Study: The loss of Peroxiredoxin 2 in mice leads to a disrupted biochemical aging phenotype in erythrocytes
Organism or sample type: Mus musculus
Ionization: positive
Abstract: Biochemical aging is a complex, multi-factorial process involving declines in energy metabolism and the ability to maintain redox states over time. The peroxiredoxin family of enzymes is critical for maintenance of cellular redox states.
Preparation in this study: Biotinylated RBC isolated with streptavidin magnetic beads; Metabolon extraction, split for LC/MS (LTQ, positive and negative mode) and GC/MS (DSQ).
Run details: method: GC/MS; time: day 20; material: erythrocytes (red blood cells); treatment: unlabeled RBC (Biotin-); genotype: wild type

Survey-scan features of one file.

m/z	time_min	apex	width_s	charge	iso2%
145.1	5.39	7.7e4	3	-	-
281.4	5.40	7.4e4	2	-	-
240.1	5.40	8.4e4	2	-	-
209.1	5.41	1.5e5	2	-	-
276.2	5.42	1.1e5	1	-	-
261.2	5.42	2.1e5	1	-	-
208.1	5.42	1.9e5	2	-	-
146.0	5.42	1.9e5	2	-	-
226.1	5.42	1.9e5	1	-	-
232.2	5.42	1.7e5	1	1	-
206.2	5.42	1.6e5	2	-	-
189.1	5.42	1.6e5	1	-	-
252.1	5.42	1.5e5	1	1	-
173.1	5.42	1.2e5	1	-	-
219.2	5.42	1.1e5	1	-	-
174.0	5.42	1.1e5	1	-	-
262.3	5.42	8.4e4	1	-	-
246.1	5.42	8.3e4	1	-	-
150.1	5.42	8.2e4	1	-	-
177.0	5.42	8.1e4	1	-	-
340.1	5.42	7.1e4	1	-	-
167.7	5.42	6.7e4	2	-	-
224.7	5.42	6.2e4	2	-	-
146.4	5.42	2.4e5	2	-	-
205.2	5.42	2.1e5	1	-	-
245.1	5.42	2.0e5	1	-	-
171.1	5.42	2.0e5	1	-	-
191.1	5.42	1.7e5	1	-	-
133.0	5.42	1.7e5	2	1	28
149.1	5.42	1.7e5	1	-	-
131.1	5.42	1.6e5	1	-	-
249.1	5.42	1.5e5	2	-	-
59.1	5.42	1.4e5	1	-	-
168.1	5.42	1.3e5	1	-	-
246.9	5.42	1.3e5	1	-	-
130.2	5.42	1.1e5	2	-	-
220.0	5.42	1.1e5	1	-	-
115.0	5.42	1.1e5	1	-	-
155.1	5.42	1.0e5	2	1	-
159.1	5.42	1.0e5	1	-	-
145.3	5.42	1.0e5	1	-	-
204.2	5.42	9.9e4	2	-	-
339.2	5.42	8.9e4	1	-	-
193.1	5.42	8.7e4	2	-	-
224.1	5.42	8.3e4	1	-	-
250.1	5.42	8.1e4	1	-	-
190.1	5.42	7.7e4	1	-	-
132.2	5.42	7.5e4	1	-	-
227.0	5.42	7.2e4	1	-	-
298.0	5.42	6.5e4	1	-	-
100.0	5.43	1.7e5	1	-	-
115.9	5.43	1.1e5	2	-	-
144.1	5.43	8.6e4	1	-	-
170.1	5.43	8.2e4	2	-	-
171.5	5.43	6.8e4	1	-	-
116.9	5.43	6.3e4	2	-	-
158.1	5.43	6.2e4	1	-	-
190.5	5.44	8.2e4	2	-	-
112.1	5.44	1.2e5	3	-	-
125.0	5.45	1.5e5	2	-	-
97.3	5.45	9.3e4	1	-	-
123.9	5.45	7.3e4	2	-	-
65.9	5.45	6.4e4	1	-	-
186.4	5.45	6.2e4	3	-	-
98.1	5.45	1.6e5	3	-	-
83.6	5.45	1.6e5	2	-	-
96.0	5.45	8.9e4	4	-	-
87.2	5.45	8.8e4	4	-	-
82.2	5.45	7.7e4	2	-	-
54.2	5.46	9.5e4	2	-	-
57.1	5.46	8.7e4	3	-	-
55.1	5.46	1.1e5	3	-	-
85.1	5.46	7.3e4	2	-	-
86.2	5.46	1.5e5	1	-	-
143.1	5.47	6.2e4	1	-	-
58.1	5.47	1.6e5	2	-	-
188.4	5.47	8.2e4	2	-	-
71.9	5.48	1.6e5	1	-	-
76.3	5.48	8.8e4	2	-	-
281.1	5.49	1.9e5	2	1	-
211.2	5.49	1.0e5	1	1	-
205.8	5.49	7.5e4	1	-	-
119.9	5.51	6.8e4	6	-	-
144.2	5.52	7.6e4	1	-	-
101.6	5.52	6.2e4	1	-	-
206.7	5.53	1.5e5	1	-	-
66.0	5.53	8.6e4	1	-	-
120.1	5.54	7.3e4	2	-	-
145.4	5.54	7.4e4	2	-	-
392.1	5.55	8.5e4	1	-	-
190.8	5.55	1.0e5	3	-	-
191.2	5.56	2.0e5	2	-	-
206.3	5.56	1.7e5	4	-	-
71.4	5.56	9.7e4	2	-	-
189.1	5.56	8.8e4	3	-	-
190.2	5.56	8.5e4	1	-	-
158.0	5.56	7.6e4	1	-	-
219.0	5.56	7.4e4	1	-	-
151.1	5.56	6.4e4	1	-	-
100.0	5.56	2.9e5	1	1	-
205.1	5.56	2.5e5	2	-	-
224.1	5.56	2.2e5	1	-	-
209.1	5.56	2.0e5	1	1	20
208.2	5.56	1.7e5	4	-	-
168.0	5.56	1.6e5	1	-	-
76.1	5.56	1.5e5	2	-	-
205.9	5.56	1.3e5	3	-	-
193.1	5.56	1.3e5	1	-	-
231.2	5.56	8.2e4	1	-	-
145.2	5.56	7.8e4	1	-	-
295.2	5.56	7.7e4	1	-	-
252.2	5.56	7.2e4	1	-	-
174.1	5.56	6.6e4	1	-	-
115.0	5.56	6.5e4	1	-	-
172.0	5.56	6.5e4	1	1	-
220.3	5.57	2.8e5	1	-	-
188.2	5.57	2.2e5	2	-	-
133.1	5.57	2.1e5	1	-	-
189.2	5.57	1.8e5	2	-	-
59.1	5.57	1.5e5	1	-	-
336.1	5.57	1.5e5	2	1	-
216.0	5.57	1.4e5	1	-	-
131.0	5.57	1.2e5	1	-	-
146.2	5.57	1.5e5	2	-	-
198.1	5.62	2.3e5	2	1	-
242.6	5.63	9.1e4	1	-	-
191.2	5.63	1.4e5	2	-	-
119.0	5.63	6.6e4	1	-	-
190.2	5.63	6.2e4	1	-	-
131.0	5.63	2.5e5	1	-	-
133.1	5.63	2.5e5	2	-	-
266.2	5.63	2.2e5	1	1	25
243.2	5.63	2.2e5	2	1	6
59.1	5.63	2.0e5	1	-	-
177.1	5.63	1.8e5	1	-	-
152.1	5.63	1.7e5	1	-	-
221.2	5.63	1.6e5	1	-	-
242.0	5.63	1.3e5	2	-	-
168.1	5.63	1.3e5	1	-	-
178.2	5.63	1.2e5	1	-	-
145.4	5.63	1.2e5	3	-	-
173.2	5.63	1.2e5	1	-	-
71.3	5.63	1.1e5	1	-	-
189.1	5.63	1.1e5	1	-	-
150.1	5.63	9.9e4	1	-	-
102.2	5.63	8.9e4	1	-	-
194.1	5.63	7.4e4	1	-	-
153.0	5.63	7.2e4	1	-	-
180.1	5.63	7.1e4	1	-	-
100.1	5.64	2.4e5	1	-	-
193.2	5.64	1.5e5	2	-	-
117.1	5.64	1.2e5	1	-	-
58.1	5.64	1.2e5	2	-	-
132.1	5.64	1.1e5	2	-	-
158.1	5.64	1.1e5	1	-	-
116.4	5.64	8.1e4	2	-	-
84.1	5.64	8.0e4	1	-	-
283.2	5.64	7.7e4	2	-	-
70.1	5.64	7.3e4	3	-	-
134.0	5.64	6.2e4	2	-	-
281.2	5.64	1.9e5	2	-	-
265.1	5.64	7.6e4	2	-	-
282.3	5.64	7.2e4	1	-	-
224.1	5.64	6.2e4	2	-	-
65.9	5.65	7.6e4	1	-	-
66.2	5.66	6.5e4	3	-	-
131.1	5.68	1.2e5	2	-	-
66.0	5.68	6.4e4	2	-	-
132.9	5.69	1.1e5	2	-	-
209.1	5.69	1.1e5	2	-	-
392.0	5.69	7.4e4	1	-	-
98.1	5.70	7.2e4	1	-	-
99.1	5.70	6.6e4	2	-	-
70.1	5.70	6.3e4	2	-	-
56.1	5.70	9.3e4	3	-	-
119.8	5.70	9.1e4	2	-	-
146.0	5.70	6.9e4	1	-	-
193.1	5.71	6.8e4	3	-	-
86.0	5.71	1.1e5	2	-	-
206.0	5.71	8.7e4	5	-	-
59.0	5.72	8.1e4	2	-	-
144.1	5.73	1.1e5	1	-	-
57.1	5.74	7.1e4	3	-	-
130.1	5.75	2.8e5	1	-	-
202.3	5.75	1.5e5	1	1	-
174.2	5.75	1.1e5	2	-	-
133.0	5.79	1.5e5	1	-	-
205.2	5.79	1.0e5	1	-	-
255.0	5.79	6.3e4	1	-	-
281.1	5.80	1.4e5	4	-	-
210.1	5.80	6.4e4	1	-	-
96.2	5.80	8.2e4	1	-	-
131.1	5.81	6.7e4	1	-	-
173.1	5.82	1.2e5	1	-	-
253.2	5.82	9.6e4	1	-	-
59.1	5.82	8.9e4	1	-	-
209.1	5.82	8.6e4	4	-	-
172.5	5.82	7.1e4	2	-	-
149.3	5.83	6.2e4	3	-	-
72.3	5.83	2.4e5	1	-	-
